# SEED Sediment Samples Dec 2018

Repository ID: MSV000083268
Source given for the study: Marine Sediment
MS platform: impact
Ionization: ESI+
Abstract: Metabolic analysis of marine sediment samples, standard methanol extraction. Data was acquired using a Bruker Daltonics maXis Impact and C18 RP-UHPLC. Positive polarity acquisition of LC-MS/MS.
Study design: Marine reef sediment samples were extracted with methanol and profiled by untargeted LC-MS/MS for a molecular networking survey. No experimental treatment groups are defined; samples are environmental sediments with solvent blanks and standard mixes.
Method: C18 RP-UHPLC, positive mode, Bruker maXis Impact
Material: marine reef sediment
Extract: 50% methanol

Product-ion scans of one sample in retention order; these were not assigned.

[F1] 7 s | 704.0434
No.|m/z|int
1|602.0287|11
2|644.0103|100
3|645.0084|17
4|685.9597|4

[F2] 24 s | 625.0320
No.|m/z|int
1|393.9702|2
2|455.9876|2
3|475.9954|3
4|477.9885|4
5|540.0057|11
6|558.0159|4
7|622.0286|100
8|623.0319|19

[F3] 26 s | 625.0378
No.|m/z|int
1|393.9709|2
2|455.9888|2
3|475.9933|2
4|477.9896|4
5|540.0062|11
6|558.0172|4
7|622.0284|100
8|623.0316|19

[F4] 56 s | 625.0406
No.|m/z|int
1|393.9711|3
2|455.9876|3
3|475.9937|3
4|477.9894|5
5|540.0054|13
6|558.0180|4
7|622.0286|100
8|623.0312|19

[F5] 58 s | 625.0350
No.|m/z|int
1|393.9716|3
2|455.9880|2
3|475.9948|3
4|477.9896|4
5|540.0065|12
6|558.0173|4
7|622.0292|100
8|623.0322|18

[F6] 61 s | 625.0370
No.|m/z|int
1|393.9709|2
2|455.9873|2
3|475.9938|3
4|477.9898|5
5|540.0060|11
6|558.0166|4
7|622.0291|100
8|623.0319|19

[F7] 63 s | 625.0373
No.|m/z|int
1|393.9703|2
2|455.9862|2
3|475.9938|3
4|477.9896|4
5|540.0057|11
6|558.0145|3
7|622.0291|100
8|623.0322|19

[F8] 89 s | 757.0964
No.|m/z|int
1|136.0723|20
2|140.0661|2
3|644.0099|100
4|645.0107|14
5|646.0188|2

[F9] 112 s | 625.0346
No.|m/z|int
1|393.9718|2
2|455.9867|2
3|475.9935|2
4|477.9891|4
5|540.0051|11
6|558.0174|4
7|622.0289|100
8|623.0320|18

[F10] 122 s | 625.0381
No.|m/z|int
1|393.9706|3
2|455.9875|2
3|475.9936|2
4|477.9901|4
5|540.0062|11
6|558.0164|4
7|622.0289|100
8|623.0321|19

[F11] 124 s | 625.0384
No.|m/z|int
1|393.9712|3
2|455.9871|2
3|475.9945|2
4|477.9897|4
5|540.0062|12
6|558.0164|4
7|622.0291|100
8|623.0319|20

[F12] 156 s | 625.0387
No.|m/z|int
1|393.9725|3
2|475.9927|2
3|477.9893|5
4|540.0066|11
5|558.0166|4
6|622.0289|100
7|623.0325|19

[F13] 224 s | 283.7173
No.|m/z|int
1|79.0541|4
2|96.0814|16
3|113.1062|4
4|114.0910|100
5|115.0942|11
6|208.1801|2
7|209.1647|13
8|226.1930|8
9|227.1750|5
10|228.1564|5

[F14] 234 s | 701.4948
No.|m/z|int
1|644.0045|7
2|701.4937|100

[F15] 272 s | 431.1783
No.|m/z|int
1|124.9369|13
2|185.1152|4
3|287.0633|12
4|288.0653|1
5|431.1776|100

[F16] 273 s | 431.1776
No.|m/z|int
1|124.9367|18
2|140.0695|2
3|142.9478|1
4|182.9778|2
5|185.1132|4
6|287.0632|19
7|288.0652|3
8|431.1774|100

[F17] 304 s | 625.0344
No.|m/z|int
1|393.9702|3
2|455.9869|2
3|475.9936|2
4|477.9900|5
5|540.0064|11
6|558.0162|4
7|622.0291|100
8|623.0325|18

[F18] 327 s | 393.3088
No.|m/z|int
1|98.9873|3
2|107.0832|5
3|109.0670|5
4|109.1016|3
5|123.1147|4
6|147.1177|5
7|151.1480|3
8|165.1275|6
9|231.2108|10
10|249.2202|4
11|266.2472|100
12|267.2513|12
13|268.2549|4
14|357.2815|3
15|358.2944|3
16|375.2991|51
17|376.3043|12
18|393.3105|50

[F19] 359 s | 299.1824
No.|m/z|int
1|88.0760|24
2|106.0864|24
3|253.1781|17
4|284.2929|53
5|299.1807|100

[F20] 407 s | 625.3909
No.|m/z|int
1|393.9707|3
2|455.9889|3
3|475.9937|3
4|477.9898|4
5|540.0063|13
6|541.0093|2
7|558.0156|4
8|622.0287|100
9|623.0320|24

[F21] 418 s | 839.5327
No.|m/z|int
1|227.2002|3
2|228.2038|1
3|839.5341|100

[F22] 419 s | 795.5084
No.|m/z|int
1|227.2013|2
2|663.4312|3
3|795.5072|100

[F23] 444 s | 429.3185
No.|m/z|int
1|311.2941|100
2|312.2980|22
3|429.3195|44

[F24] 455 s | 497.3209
No.|m/z|int
1|151.0854|3
2|497.3196|100

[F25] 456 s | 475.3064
No.|m/z|int
1|71.0866|5
2|133.0866|4
3|177.1090|6
4|472.2975|4
5|473.3171|5
6|475.3067|100

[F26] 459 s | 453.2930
No.|m/z|int
1|103.0737|7
2|147.1018|6
3|453.2928|100

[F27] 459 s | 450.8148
No.|m/z|int
1|103.0751|100

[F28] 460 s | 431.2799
No.|m/z|int
1|89.0594|9
2|311.2953|8
3|428.2681|8
4|431.2779|100

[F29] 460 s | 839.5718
No.|m/z|int
1|507.2825|1
2|836.6290|1
3|839.5715|100

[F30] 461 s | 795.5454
No.|m/z|int
1|795.5461|100

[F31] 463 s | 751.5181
No.|m/z|int
1|751.5175|100

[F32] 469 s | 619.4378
No.|m/z|int
1|125.9914|1
2|289.9459|2
3|290.9290|1
4|331.9525|2
5|351.9610|1
6|353.9562|1
7|393.9720|4
8|413.9763|3
9|415.9711|3
10|455.9879|4
11|457.9851|1
12|475.9950|4
13|477.9896|7
14|478.9842|1
15|540.0069|20
16|541.0093|2
17|558.0161|5
18|619.4394|100

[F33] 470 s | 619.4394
No.|m/z|int
1|269.9366|1
2|289.9432|2
3|331.9532|4
4|333.9459|2
5|351.9605|3
6|353.9555|1
7|393.9702|7
8|395.9697|1
9|413.9773|5
10|415.9709|5
11|455.9866|6
12|457.9830|2
13|475.9929|8
14|477.9902|14
15|540.0056|37
16|541.0095|3
17|558.0161|10
18|619.4395|100

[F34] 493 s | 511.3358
No.|m/z|int
1|232.9784|5
2|256.2624|10
3|257.2673|4
4|283.2589|10
5|333.1844|4
6|511.3348|100

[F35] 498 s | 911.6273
No.|m/z|int
1|140.0677|6
2|908.6718|5
3|911.6284|100

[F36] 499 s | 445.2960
No.|m/z|int
1|443.3141|17
2|445.2930|100

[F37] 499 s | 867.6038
No.|m/z|int
1|867.6021|100

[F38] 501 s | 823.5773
No.|m/z|int
1|823.5757|100

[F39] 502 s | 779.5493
No.|m/z|int
1|103.0756|1
2|776.5953|1
3|779.5499|100

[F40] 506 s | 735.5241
No.|m/z|int
1|254.8206|1
2|735.5231|100

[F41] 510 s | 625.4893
No.|m/z|int
1|393.9710|3
2|415.9719|2
3|455.9884|3
4|475.9924|3
5|477.9894|5
6|540.0056|13
7|541.0064|3
8|558.0164|4
9|622.0283|100
10|623.0315|26

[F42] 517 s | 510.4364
No.|m/z|int
1|85.1005|15
2|103.0769|30
3|147.0996|19
4|256.2618|100
5|257.2711|15
6|283.2630|51
7|284.2650|28

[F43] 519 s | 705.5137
No.|m/z|int
1|393.2964|1
2|705.5132|100

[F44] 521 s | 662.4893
No.|m/z|int
1|80.9478|11
2|181.1560|8
3|551.3306|8
4|662.4929|100

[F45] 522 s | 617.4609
No.|m/z|int
1|269.9383|2
2|287.9470|2
3|289.9451|2
4|290.9284|2
5|331.9576|4
6|333.9496|3
7|351.9596|3
8|393.9715|9
9|395.9661|2
10|413.9786|7
11|415.9727|5
12|455.9884|9
13|457.9813|3
14|475.9946|12
15|477.9892|16
16|540.0059|42
17|558.0164|15
18|617.4610|100

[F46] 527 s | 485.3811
No.|m/z|int
1|200.2028|5
2|228.2316|16
3|255.2261|4
4|283.2626|16
5|311.2976|4
6|485.3820|100

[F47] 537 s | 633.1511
No.|m/z|int
1|149.0435|2
2|223.0634|4
3|224.0634|3
4|225.0613|3
5|281.0546|2
6|282.0538|2
7|299.0617|5
8|301.0681|2
9|355.0744|3
10|356.0718|6
11|357.0693|11
12|358.0696|2
13|359.0689|2
14|373.0940|3
15|431.0875|2
16|432.0853|2
17|631.4772|2
18|633.1506|100

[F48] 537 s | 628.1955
No.|m/z|int
1|73.0470|11
2|149.0435|9
3|223.0632|54
4|224.0628|8
5|225.0426|19
6|266.9976|21
7|281.0512|24
8|285.0099|32
9|286.0116|11
10|299.0613|31
11|300.0617|10
12|341.0185|16
13|355.0703|100
14|356.0704|33
15|357.0664|19
16|359.0287|19
17|371.1016|21
18|429.0906|11

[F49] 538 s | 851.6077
No.|m/z|int
1|284.8088|3
2|808.0024|7
3|851.6110|100

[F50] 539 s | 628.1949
No.|m/z|int
1|207.0315|9
2|223.0620|33
3|224.0655|11
4|225.0430|20
5|266.9978|24
6|267.9995|9
7|281.0474|26
8|285.0101|32
9|286.0132|8
10|299.0603|38
11|300.0626|16
12|341.0165|15
13|355.0695|100
14|356.0733|26
15|357.0675|27
16|359.0317|20
17|371.0988|20
18|429.0909|10

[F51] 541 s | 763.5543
No.|m/z|int
1|133.0843|1
2|140.0681|1
3|763.5554|100

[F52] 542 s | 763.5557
No.|m/z|int
1|190.9018|1
2|763.5561|100

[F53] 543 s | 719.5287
No.|m/z|int
1|184.8903|1
2|719.5277|100

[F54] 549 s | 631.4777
No.|m/z|int
1|355.0677|4
2|356.0726|3
3|359.0225|2
4|393.2974|11
5|394.3055|4
6|631.4751|100

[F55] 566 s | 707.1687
No.|m/z|int
1|223.0650|2
2|224.0648|1
3|225.0613|2
4|227.0395|1
5|267.0008|1
6|281.0500|2
7|283.0501|2
8|284.8133|2
9|285.0086|2
10|300.0602|1
11|343.0157|2
12|355.0695|4
13|356.0712|4
14|357.0683|7
15|358.0708|1
16|359.0237|3
17|361.0252|2
18|707.1694|100

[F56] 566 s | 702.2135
No.|m/z|int
1|223.0625|35
2|225.0438|18
3|266.9979|23
4|281.0515|23
5|285.0092|31
6|299.0621|30
7|341.0173|15
8|355.0691|100
9|356.0694|37
10|357.0694|21
11|359.0291|45
12|371.0987|27
13|372.1015|19
14|373.0937|11
15|429.0855|14
16|430.0874|9
17|431.0856|10
18|445.1204|11

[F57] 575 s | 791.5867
No.|m/z|int
1|190.9017|16
2|284.8142|24
3|285.8159|5
4|369.7941|4
5|791.5854|100

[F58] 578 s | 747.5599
No.|m/z|int
1|140.0664|5
2|342.7721|7
3|709.3204|5
4|709.3770|41
5|710.3854|20
6|711.3810|10
7|747.5614|100

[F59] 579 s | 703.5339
No.|m/z|int
1|184.8859|3
2|223.0632|3
3|284.8136|2
4|285.0092|2
5|355.0709|4
6|356.0695|3
7|703.5306|100

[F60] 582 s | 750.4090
No.|m/z|int
1|227.1989|5
2|284.8112|11
3|709.3809|100
4|710.3837|55
5|711.3779|59
6|712.3790|23
7|713.3860|3

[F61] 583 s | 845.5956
No.|m/z|int
1|227.2008|2
2|228.2050|1
3|342.7725|1
4|845.5968|100

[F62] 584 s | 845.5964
No.|m/z|int
1|80.9495|1
2|173.0747|1
3|190.8999|1
4|227.2023|2
5|228.2042|1
6|284.8124|1
7|342.7765|1
8|807.9988|1
9|845.5983|100

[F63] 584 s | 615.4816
No.|m/z|int
1|80.9500|5
2|184.8883|5
3|284.8140|6
4|613.4413|4
5|615.4808|100

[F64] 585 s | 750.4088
No.|m/z|int
1|284.8157|2
2|342.7708|2
3|709.3813|100
4|710.3868|51
5|711.3788|57
6|712.3849|18
7|713.3918|4

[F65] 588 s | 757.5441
No.|m/z|int
1|227.2004|1
2|757.5444|100

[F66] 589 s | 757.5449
No.|m/z|int
1|227.2017|1
2|757.5445|100

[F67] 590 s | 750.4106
No.|m/z|int
1|227.2011|44
2|228.2038|4
3|284.8126|2
4|693.3451|2
5|709.3799|100
6|710.3856|49
7|711.3822|53
8|712.3847|19

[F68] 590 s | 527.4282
No.|m/z|int
1|80.9474|11
2|82.9438|5
3|184.8875|21
4|190.9006|31
5|284.8135|5
6|507.4227|7
7|527.4274|100

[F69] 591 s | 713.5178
No.|m/z|int
1|713.5175|100

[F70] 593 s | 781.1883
No.|m/z|int
1|73.0466|3
2|223.0607|3
3|266.9949|2
4|281.0546|2
5|284.8163|3
6|299.0661|3
7|342.7681|2
8|355.0700|7
9|356.0687|7
10|357.0654|7
11|359.0306|3
12|360.0251|3
13|361.0256|3
14|373.1000|4
15|429.0850|3
16|430.0887|2
17|431.0854|3
18|781.1879|100

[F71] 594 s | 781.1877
No.|m/z|int
1|107.9663|5
2|138.9031|6
3|223.0658|5
4|281.0514|4
5|282.8230|4
6|284.8155|11
7|285.0074|4
8|299.0525|4
9|299.0782|4
10|342.7711|13
11|355.0674|6
12|356.0727|5
13|357.0726|5
14|359.0303|6
15|400.7323|4
16|781.1863|100

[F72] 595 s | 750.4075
No.|m/z|int
1|184.8917|3
2|190.8996|2
3|284.8149|4
4|342.7761|2
5|693.3472|3
6|694.3611|2
7|709.3802|100
8|710.3847|40
9|711.3817|56
10|712.3857|22

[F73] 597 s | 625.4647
No.|m/z|int
1|331.9532|2
2|393.9702|4
3|413.9775|2
4|415.9724|2
5|455.9879|3
6|475.9943|3
7|477.9893|5
8|540.0057|14
9|541.0059|3
10|558.0173|4
11|622.0290|100
12|623.0317|24
13|625.4655|81

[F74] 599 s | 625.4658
No.|m/z|int
1|331.9559|2
2|393.9701|4
3|413.9773|2
4|455.9877|3
5|475.9943|3
6|477.9896|5
7|540.0056|14
8|541.0095|3
9|558.0168|4
10|622.0289|100
11|623.0311|25
12|625.4657|56
